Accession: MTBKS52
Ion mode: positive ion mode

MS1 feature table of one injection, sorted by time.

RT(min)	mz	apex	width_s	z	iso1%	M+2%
13.75	540.146	2.4e1	6	-	-	-
13.76	538.152	1.0e1	5	-	-	-
13.76	643.063	6.1e0	4	-	-	-
13.77	100.956	7.2e0	4	-	-	-
13.77	182.187	7.1e0	5	-	-	-
13.78	165.986	1.6e1	3	-	-	-
13.78	101.969	7.4e0	9	-	-	-
13.79	101.074	2.1e1	8	-	-	-
13.79	466.233	1.8e1	3	-	-	-
13.79	286.898	1.1e1	5	-	-	-
13.80	141.957	2.6e1	5	-	-	-
13.80	117.963	1.7e1	11	-	-	-
13.80	751.458	6.1e0	4	-	-	-
13.81	114.015	7.1e0	5	-	-	-
13.83	483.233	1.9e1	3	-	-	-
13.83	207.010	5.1e0	4	-	-	-
13.83	158.961	2.0e1	10	-	-	-
13.84	337.254	1.9e1	5	-	-	-
13.85	313.902	1.2e1	6	-	-	-
13.86	340.337	2.6e1	6	-	-	-
13.86	145.954	1.7e1	5	-	-	-
13.87	128.955	6.1e0	5	-	-	-
13.88	149.023	7.1e0	3	-	-	-
13.89	101.509	1.1e1	8	-	-	-
13.89	114.016	1.0e1	4	-	-	-
13.89	580.540	7.1e0	5	-	-	-
13.90	422.354	7.1e0	4	-	-	-
13.91	113.967	2.1e1	10	-	-	-
13.91	295.888	6.1e0	7	-	-	-
13.91	110.966	5.1e0	6	-	-	-
13.92	165.985	1.6e1	5	-	-	-
13.92	138.979	1.3e1	5	-	-	-
13.92	178.991	8.1e0	9	-	-	-
13.93	639.096	9.1e0	3	-	-	-
13.93	103.965	5.6e0	4	-	-	-
13.94	648.571	7.1e0	3	-	-	-
13.94	110.527	4.4e0	4	-	-	-
13.94	453.760	1.6e1	6	-	-	-
13.94	100.966	9.1e0	6	-	-	-
13.96	182.960	3.2e1	7	-	-	-
13.97	223.984	1.7e1	5	-	-	-
13.97	340.341	1.5e1	4	-	-	-
13.97	554.513	7.1e0	5	-	-	-
13.97	493.134	4.6e0	4	-	-	-
13.98	564.503	9.1e0	4	-	-	-
13.99	592.548	1.0e1	5	-	-	-
14.00	113.965	1.3e1	7	-	-	-
14.00	417.213	1.2e1	3	-	-	-
14.00	243.878	4.7e1	9	-	-	-
14.00	245.868	1.7e1	4	-	-	-
14.00	566.515	7.1e0	4	-	-	-
14.00	575.345	5.1e0	6	-	-	-
14.01	110.024	1.9e1	12	-	-	-
14.01	100.960	8.8e0	7	-	-	-
14.02	115.971	2.5e1	6	-	-	-
14.02	142.988	2.1e1	5	-	-	-
14.02	241.883	2.0e1	6	-	-	-
14.04	186.977	3.8e1	14	-	-	-
14.04	839.500	1.3e1	4	-	-	-
14.05	141.985	5.5e1	4	-	-	-
14.06	112.974	1.0e1	4	-	-	-
14.07	795.485	1.1e1	3	-	-	-
14.07	644.555	8.1e0	5	-	-	-
14.08	145.959	2.5e1	15	-	-	-
14.08	117.965	1.7e1	7	-	-	-
14.08	185.984	8.1e0	5	-	-	-
14.09	378.327	8.1e0	3	-	-	-
14.10	115.965	2.3e1	5	-	-	-
14.10	110.021	1.8e1	13	-	-	-
14.10	487.317	1.2e1	4	-	-	-
14.10	575.387	8.1e0	5	-	-	-
14.11	337.258	3.3e1	4	-	-	-
14.11	101.078	2.2e1	10	-	-	-
14.11	141.954	1.4e1	7	-	-	-
14.11	594.554	1.1e1	5	-	-	-
14.11	156.990	1.4e1	4	-	-	-
14.11	582.548	7.1e0	5	-	-	-
14.11	676.604	5.1e0	4	-	-	-
14.13	141.986	4.8e1	3	-	-	-
14.14	223.980	2.2e1	4	-	-	-
14.14	454.402	5.1e0	4	-	-	-
14.15	117.962	1.5e1	8	-	-	-
14.15	188.975	7.1e0	5	-	-	-
14.16	165.990	2.4e1	7	-	-	-
14.16	145.957	2.2e1	4	-	-	-
14.17	114.016	1.3e1	8	-	-	-
14.18	335.139	4.1e1	4	-	-	-
14.18	112.519	3.9e1	38	-	-	-
14.18	113.970	1.3e1	9	-	-	-
14.18	156.994	1.0e1	4	-	-	-
14.18	101.970	8.1e0	7	-	-	-
14.18	453.765	6.1e0	4	-	-	-
14.19	158.963	1.6e1	3	-	-	-
14.19	256.898	1.1e1	5	-	-	-
14.19	144.989	9.6e0	4	-	-	-
14.19	100.963	9.1e0	6	-	-	-
14.19	650.584	7.1e0	3	-	-	-
14.20	622.579	1.2e1	2	-	-	-
14.21	101.074	2.2e1	7	-	-	-
14.21	478.409	9.1e0	4	-	-	-
